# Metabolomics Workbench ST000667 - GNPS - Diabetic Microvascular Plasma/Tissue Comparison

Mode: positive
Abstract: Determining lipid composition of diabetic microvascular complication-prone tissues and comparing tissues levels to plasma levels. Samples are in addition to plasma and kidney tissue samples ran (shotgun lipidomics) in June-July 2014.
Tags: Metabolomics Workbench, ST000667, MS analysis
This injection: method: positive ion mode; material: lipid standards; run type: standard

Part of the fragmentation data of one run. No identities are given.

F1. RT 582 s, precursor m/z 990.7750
[207.0325,10] [221.0840,13] [223.0643,11] [239.0915,6] [281.0501,32] [297.0811,6] [299.0621,11] [341.0190,36] [342.0202,11] [355.0707,67] [356.0648,10] [359.0268,6] [371.1017,54] [372.0988,15] [415.0319,16] [429.0847,51] [430.0859,6] [445.1221,29] [446.1193,12] [503.1094,35] [519.1500,6] [577.1136,9] [841.4958,6] [895.4991,17] [909.5456,12] [927.5322,18] [980.2778,20] [990.7784,100]

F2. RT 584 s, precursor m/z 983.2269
[221.0839,44] [222.0849,22] [223.0815,16] [281.0509,75] [282.0515,49] [283.0484,39] [295.1034,18] [299.0613,17] [341.0175,31] [342.0186,25] [343.0158,24] [355.0698,76] [356.0709,65] [357.0677,56] [358.0683,26] [415.0360,15] [416.0360,16] [417.0346,17] [429.0881,87] [430.0893,100] [431.0868,98] [432.0867,59] [503.1061,54] [504.1070,82] [505.1049,88] [506.1047,68] [966.2491,56] [980.1129,21]

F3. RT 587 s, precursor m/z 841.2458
[147.0653,1] [207.0325,5] [221.0851,4] [223.0641,17] [225.0433,3] [266.9994,12] [268.9800,1] [281.0509,33] [285.0097,3] [295.1008,1] [297.0831,16] [299.0616,6] [341.0188,26] [355.0702,95] [356.0688,2] [359.0286,4] [371.1020,76] [372.1041,2] [415.0363,4] [429.0896,36] [445.1206,33] [453.0990,2] [503.1080,10] [519.1397,6] [577.1253,2] [628.9877,6] [823.0312,2] [841.2477,100]

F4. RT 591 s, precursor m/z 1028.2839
[223.0640,4] [266.9987,2] [281.0487,7] [282.0552,2] [297.0839,2] [298.0843,2] [341.0190,6] [342.0137,3] [355.0689,20] [356.0700,5] [357.0679,2] [359.0245,2] [371.1014,26] [372.1045,8] [373.0987,6] [415.0404,1] [429.0851,10] [430.0877,4] [431.0815,3] [445.1197,16] [446.1180,4] [447.1281,2] [503.1189,3] [505.1082,2] [519.1370,4] [520.1433,2] [968.4346,1] [1028.2856,100]

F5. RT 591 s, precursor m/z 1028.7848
[207.0292,3] [223.0663,5] [266.9980,3] [281.0500,8] [282.0506,3] [283.0477,4] [297.0792,3] [299.0626,2] [341.0144,6] [343.0167,2] [355.0687,26] [356.0733,12] [357.0663,6] [371.1018,30] [372.0997,13] [373.0990,7] [429.0885,13] [430.0883,7] [431.0840,5] [432.0793,2] [445.1209,17] [446.1208,8] [447.1253,4] [504.1029,2] [519.1337,3] [521.1468,2] [968.5949,3] [1028.7787,100]

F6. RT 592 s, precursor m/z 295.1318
[59.0645,1] [88.9380,1] [116.9674,47] [134.9788,5] [152.9891,4] [175.0022,1] [195.0358,87] [237.0829,100] [295.1345,4]

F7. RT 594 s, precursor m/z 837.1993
[285.0381,2] [357.0703,4] [358.0670,5] [531.7523,4] [532.7039,1] [532.7462,47] [533.7440,31] [587.9890,5] [612.8630,2] [612.8851,17] [613.8902,4] [672.8987,5] [717.4644,6] [777.1072,4] [837.2030,100]

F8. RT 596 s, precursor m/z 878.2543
[73.0481,1] [147.0644,1] [149.0463,1] [207.0331,4] [221.0842,3] [223.0644,10] [225.0440,2] [266.9988,9] [268.9773,1] [281.0516,25] [285.0108,3] [295.1061,1] [297.0827,11] [299.0619,5] [341.0184,22] [355.0705,75] [356.0717,2] [359.0292,4] [371.1016,66] [372.1087,1] [415.0395,3] [429.0898,33] [430.0893,1] [445.1208,32] [446.1186,1] [503.1060,9] [519.1386,5] [878.2570,100]

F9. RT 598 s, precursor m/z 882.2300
[223.0607,39] [281.0504,26] [282.0432,29] [283.0534,40] [285.0455,16] [297.0827,59] [299.0644,28] [341.0220,67] [342.0163,43] [343.0110,39] [355.0680,100] [356.0734,76] [357.0756,58] [358.0674,23] [359.0722,77] [371.0985,44] [371.1116,37] [372.0992,31] [372.1155,54] [373.1004,60] [374.1001,38] [429.0991,65] [431.0913,65] [446.1055,15] [446.1272,15] [447.1124,21] [448.1243,31] [580.5460,35]

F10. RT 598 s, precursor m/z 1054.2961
[147.0656,2] [149.0449,1] [207.0323,3] [221.0846,13] [225.0431,2] [239.0952,2] [266.9993,2] [281.0515,18] [295.1040,8] [299.0622,6] [326.9665,1] [341.0186,9] [355.0698,36] [359.0286,2] [369.1224,6] [373.0803,1] [400.9844,2] [415.0372,8] [429.0888,29] [475.0026,1] [489.0559,3] [503.1075,29] [577.1263,12] [799.1834,2] [1021.2410,2] [1037.2709,15] [1050.9042,5] [1054.2946,100]

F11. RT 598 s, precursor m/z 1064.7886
[221.0863,9] [223.0650,5] [266.9967,5] [281.0498,17] [295.1049,4] [297.0835,5] [299.0612,8] [341.0168,15] [355.0706,58] [356.0691,10] [359.0262,8] [371.1021,34] [372.1037,11] [373.0866,3] [400.9897,4] [415.0396,12] [429.0873,37] [430.0923,5] [445.1232,23] [489.0607,7] [503.1050,23] [577.1309,5] [1002.5807,4] [1004.5010,4] [1004.5289,6] [1054.2745,13] [1054.3364,6] [1064.7938,100]

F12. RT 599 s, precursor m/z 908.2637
[207.0313,2] [221.0803,1] [225.0475,1] [267.0024,1] [269.0033,1] [281.0533,10] [297.0770,2] [299.0571,2] [341.0235,3] [355.0684,17] [356.0770,7] [357.0752,4] [371.1010,10] [429.0872,14] [430.0875,2] [431.0803,6] [431.1108,2] [445.1096,1] [445.1289,4] [503.1067,3] [505.0871,1] [519.1314,3] [742.0651,1] [813.3569,2] [870.7615,2] [908.2615,100]

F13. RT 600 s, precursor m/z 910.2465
[209.0332,2] [221.0820,3] [223.0609,6] [267.0014,4] [281.0504,8] [282.0521,3] [283.0440,3] [297.0816,7] [300.0607,3] [341.0150,5] [342.0201,3] [343.0162,5] [355.0671,20] [356.0754,13] [357.0658,11] [358.0686,3] [371.0983,20] [373.0981,7] [429.0911,12] [430.0910,9] [431.0894,6] [432.0841,3] [445.1202,6] [446.1198,4] [503.1136,3] [578.1199,2] [849.5344,4] [910.2556,100]

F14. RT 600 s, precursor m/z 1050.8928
[217.0138,6] [355.0662,9] [373.0979,10] [411.1804,2] [477.2319,6] [729.5272,27] [857.1594,9] [930.8445,12] [937.5448,3] [937.5630,9] [937.5825,6] [965.7724,12] [983.7822,100] [988.7493,16] [990.7567,10] [990.7739,3] [997.6313,26] [999.8085,59] [1015.6496,6] [1015.6721,3] [1015.8210,37] [1015.8546,48]

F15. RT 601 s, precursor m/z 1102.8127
[223.0642,3] [266.9993,3] [281.0511,7] [282.0514,3] [297.0833,3] [298.0851,1] [341.0177,6] [342.0164,2] [355.0697,24] [356.0705,10] [357.0673,5] [371.1019,27] [372.1028,12] [373.1001,5] [374.0987,1] [415.0349,1] [429.0879,13] [430.0902,5] [431.0885,3] [445.1209,16] [446.1201,7] [447.1181,4] [503.1050,2] [519.1300,2] [520.1399,2] [521.1415,2] [1099.2477,1] [1102.8018,100]

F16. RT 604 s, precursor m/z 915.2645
[73.0485,1] [147.0657,1] [207.0324,3] [221.0847,3] [223.0637,9] [225.0436,2] [266.9995,8] [268.9793,1] [281.0513,23] [285.0106,3] [295.1049,1] [297.0831,10] [299.0621,5] [341.0186,21] [355.0708,75] [356.0716,1] [359.0291,4] [369.1230,1] [371.1018,70] [372.1039,1] [415.0377,3] [429.0885,39] [445.1205,37] [503.1083,10] [519.1393,5] [577.1254,2] [912.3281,1] [915.2663,100]

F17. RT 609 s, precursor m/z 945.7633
[195.0343,2] [223.0636,5] [267.0023,5] [281.0519,7] [282.0555,2] [299.0637,3] [341.0197,11] [355.0683,36] [356.0688,9] [359.0399,3] [371.1012,31] [372.0990,8] [400.9819,2] [415.0398,2] [429.0883,23] [430.0857,7] [431.0886,2] [445.1127,4] [445.1329,6] [446.1208,3] [503.1085,6] [504.1002,7] [865.5404,2] [883.9605,4] [885.3898,2] [885.4603,2] [885.5842,6] [945.7573,100]

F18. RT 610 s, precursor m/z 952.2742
[207.0317,2] [221.0844,3] [223.0635,7] [225.0408,1] [266.9980,9] [268.9780,1] [281.0509,21] [285.0083,2] [295.1030,1] [297.0828,9] [299.0619,5] [341.0175,22] [355.0699,72] [356.0708,2] [359.0292,4] [369.1212,1] [371.1013,69] [372.1025,2] [415.0371,3] [429.0887,39] [430.0873,1] [445.1198,37] [446.1223,1] [503.1059,10] [519.1379,5] [577.1270,2] [949.2047,1] [952.2753,100]

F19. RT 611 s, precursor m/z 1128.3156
[147.0653,1] [149.0448,1] [207.0319,2] [221.0845,9] [225.0429,1] [239.0949,1] [266.9993,1] [281.0514,11] [295.1033,6] [299.0619,3] [326.9661,1] [341.0182,7] [355.0695,25] [359.0284,2] [369.1222,5] [400.9850,1] [415.0367,4] [429.0883,28] [489.0538,2] [503.1074,15] [563.0730,1] [577.1257,6] [651.1442,3] [873.2002,1] [1095.2559,2] [1111.2886,14] [1124.6831,3] [1128.3118,100]

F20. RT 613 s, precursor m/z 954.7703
[223.0643,4] [267.0002,4] [281.0515,10] [282.0513,4] [283.0477,4] [297.0854,4] [299.0699,3] [341.0168,8] [342.0210,4] [343.0157,4] [355.0704,27] [356.0708,16] [357.0703,13] [358.0674,3] [371.1020,27] [372.1036,15] [373.1008,13] [374.0985,3] [429.0907,10] [430.0891,7] [431.0854,7] [432.0883,3] [445.1201,11] [446.1237,7] [447.1179,6] [503.1086,3] [505.1050,2] [954.7711,100]

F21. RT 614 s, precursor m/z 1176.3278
[59.0635,1] [223.0607,1] [267.0002,1] [281.0522,3] [282.0544,1] [297.0816,1] [299.0647,1] [341.0182,3] [355.0710,11] [356.0707,3] [357.0724,1] [359.0300,1] [371.1006,11] [372.1037,3] [373.0963,1] [429.0897,6] [430.0897,2] [431.0901,1] [445.1194,7] [446.1228,2] [447.1154,1] [503.1091,2] [504.1049,1] [519.1393,1] [1172.5284,1] [1176.3279,100]

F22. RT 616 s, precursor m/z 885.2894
[579.8216,3] [580.8274,39] [581.8331,22] [582.8380,2] [611.8759,2] [612.8826,23] [613.8926,10] [614.8936,1] [885.2883,100]

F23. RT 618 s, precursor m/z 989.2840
[207.0320,2] [221.0828,2] [223.0637,5] [225.0432,1] [266.9985,6] [268.9785,1] [281.0508,16] [285.0099,2] [295.1030,1] [297.0821,6] [299.0613,3] [341.0176,15] [355.0699,55] [356.0707,2] [359.0284,3] [369.1228,1] [371.1015,56] [372.1024,2] [415.0364,2] [429.0880,30] [430.0850,1] [445.1197,31] [446.1205,1] [503.1056,9] [519.1378,4] [577.1282,2] [986.0969,1] [989.2831,100]

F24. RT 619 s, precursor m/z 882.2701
[577.8030,23] [578.8078,19] [578.8375,6] [579.8249,9] [580.8219,6] [580.8477,4] [609.8549,3] [610.8750,9] [611.8686,6] [627.9944,1] [882.2675,100]

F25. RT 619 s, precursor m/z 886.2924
[579.9678,1] [580.8036,1] [580.8181,1] [580.8359,3] [581.8344,60] [582.8419,5] [612.8876,4] [613.8934,29] [614.8923,4] [764.1691,1] [826.4557,2] [883.4628,2] [886.2944,100]

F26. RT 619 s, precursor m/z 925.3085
[59.0634,6] [355.0720,5] [356.0739,3] [371.0946,6] [445.1184,3] [722.7915,1] [777.4480,2] [793.9540,1] [815.0312,3] [865.5602,10] [894.8822,4] [925.2950,100]

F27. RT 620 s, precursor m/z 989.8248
[207.0309,4] [221.0840,5] [223.0632,9] [266.9992,12] [281.0509,28] [282.0507,5] [285.0086,4] [295.1015,3] [297.0840,12] [299.0626,6] [341.0174,27] [342.0158,7] [355.0696,99] [356.0697,22] [359.0264,6] [371.1005,100] [372.1005,22] [373.1025,2] [415.0379,4] [429.0898,49] [430.0902,15] [445.1201,48] [446.1209,14] [503.1092,14] [504.1111,4] [519.1414,9] [520.1435,3] [577.1192,4]

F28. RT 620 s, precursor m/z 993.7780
[267.0001,2] [268.0024,2] [281.0487,4] [282.0501,3] [283.0509,2] [297.0831,4] [341.0225,3] [343.0156,2] [355.0703,16] [356.0681,11] [357.0693,11] [359.0679,6] [371.1005,8] [372.1020,8] [373.1019,13] [374.0998,4] [375.0928,4] [429.0904,3] [430.0880,4] [431.0834,6] [433.0840,2] [434.0799,2] [445.1204,5] [446.1147,5] [447.1219,5] [448.1143,6] [933.6494,3] [993.7780,100]

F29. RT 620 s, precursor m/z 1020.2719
[207.0310,1] [221.0823,2] [223.0628,2] [266.9996,3] [281.0529,8] [282.0510,1] [297.0814,5] [299.0657,2] [341.0164,7] [342.0146,3] [355.0689,30] [356.0670,7] [357.0658,4] [371.1009,27] [372.1004,9] [373.1010,4] [415.0394,1] [429.0893,18] [430.0880,6] [431.0968,2] [445.1191,15] [446.1219,5] [447.1107,2] [503.1058,4] [504.1055,1] [519.1447,2] [653.1221,1] [1020.2828,100]

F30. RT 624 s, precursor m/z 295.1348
[59.0620,1] [88.9373,1] [114.9520,2] [116.9684,55] [134.9779,5] [152.9882,3] [195.0358,82] [237.0825,100] [295.1350,4]
